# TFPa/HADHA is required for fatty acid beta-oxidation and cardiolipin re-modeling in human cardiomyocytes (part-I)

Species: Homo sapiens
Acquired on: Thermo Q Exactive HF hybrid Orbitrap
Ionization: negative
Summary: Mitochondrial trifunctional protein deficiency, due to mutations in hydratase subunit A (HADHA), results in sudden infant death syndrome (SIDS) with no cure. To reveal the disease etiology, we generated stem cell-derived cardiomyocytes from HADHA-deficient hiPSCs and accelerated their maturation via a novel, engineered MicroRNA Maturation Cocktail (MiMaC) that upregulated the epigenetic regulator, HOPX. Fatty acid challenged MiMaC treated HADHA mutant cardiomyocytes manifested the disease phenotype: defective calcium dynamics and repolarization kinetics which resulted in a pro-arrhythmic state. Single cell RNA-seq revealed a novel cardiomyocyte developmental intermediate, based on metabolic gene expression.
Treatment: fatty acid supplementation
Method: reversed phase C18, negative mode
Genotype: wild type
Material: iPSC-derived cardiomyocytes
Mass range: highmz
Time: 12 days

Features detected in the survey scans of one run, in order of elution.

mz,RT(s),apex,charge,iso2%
1562.9849,532,1.0e5,-,-
1586.9763,532,9.5e4,-,-
1584.9734,532,2.4e5,1,-
1583.9921,532,2.0e5,-,-
1575.9850,532,1.0e5,-,-
1504.0265,533,1.6e6,-,-
1506.0338,533,7.3e5,-,-
1505.0306,534,1.5e6,-,-
1526.0090,534,5.2e5,1,-
1507.0372,534,2.5e5,1,-
1427.9995,546,6.2e5,1,40
1449.9808,546,2.6e5,1,-
1401.9828,546,2.0e5,1,39
1454.0149,549,1.3e6,1,42
1475.9961,549,4.5e5,1,-
1480.0301,550,1.1e6,1,44
1502.0115,550,3.9e5,1,-
1506.0450,553,3.6e5,1,46
1528.0272,553,1.4e5,1,47
1403.9988,563,2.0e5,1,38
1430.0153,565,2.2e5,1,40
1456.0304,568,2.1e5,1,42
1482.0457,569,1.1e5,1,44
1265.0331,715,1.0e5,1,-
1264.0295,715,1.1e5,-,-
1222.9146,722,2.5e5,1,57
1262.0123,723,9.7e4,1,47
1280.1238,728,1.9e5,-,-
1291.1561,728,1.7e5,1,-
1304.1683,729,3.9e5,1,54
1281.1274,729,1.8e5,1,-
1290.1529,729,1.7e5,-,-
1247.9337,730,3.7e5,1,73
1205.8884,730,2.1e5,1,70
1336.9996,730,1.4e5,1,76
1294.9510,730,1.3e5,1,71
1326.1886,731,9.5e4,1,55
1250.9381,731,1.5e5,-,-
1372.2305,733,1.5e6,1,57
1358.2146,733,7.3e5,1,54
